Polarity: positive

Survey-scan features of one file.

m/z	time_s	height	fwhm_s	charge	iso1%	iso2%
598.396	876	2.3e1	8	-	-	-
583.406	876	6.0e1	8	-	-	-
381.238	876	4.1e1	6	-	-	-
581.394	876	3.4e1	6	-	-	-
432.247	876	3.3e1	4	-	-	-
367.252	877	3.0e1	5	-	-	-
613.479	877	2.5e1	4	-	-	-
315.192	877	2.6e1	4	-	-	-
634.402	878	4.7e1	5	-	-	-
229.141	878	2.3e1	7	-	-	-
615.401	878	8.9e1	7	-	-	-
293.229	879	5.1e1	5	-	-	-
613.471	879	3.1e1	13	-	-	-
615.394	879	8.6e1	7	-	-	-
243.882	879	7.9e1	9	-	-	-
450.263	879	4.2e1	8	-	-	-
584.409	879	4.1e1	4	-	-	-
657.421	879	2.4e1	7	-	-	-
328.242	880	7.4e1	11	-	-	-
182.960	880	6.0e1	16	-	-	-
507.167	880	3.4e1	5	-	-	-
780.535	880	8.2e1	7	-	-	-
705.436	880	3.1e1	5	-	-	-
261.800	881	3.6e1	5	-	-	-
631.374	881	3.1e1	8	-	-	-
265.067	881	5.9e1	7	-	-	-
633.413	881	5.7e1	3	-	-	-
505.183	882	7.7e1	6	-	-	-
338.272	882	7.6e1	22	-	-	-
265.185	882	5.2e1	4	3	60	-
245.878	882	4.0e1	4	-	-	-
758.557	882	2.5e1	5	-	-	-
295.242	882	2.4e1	5	-	-	-
608.285	882	2.5e1	11	-	-	-
607.104	882	2.3e1	13	-	-	-
615.404	883	6.5e1	8	-	-	-
238.177	883	5.8e1	11	-	-	-
712.438	883	3.7e1	6	-	-	-
606.280	883	2.9e1	8	-	-	-
293.225	884	5.2e1	8	-	-	-
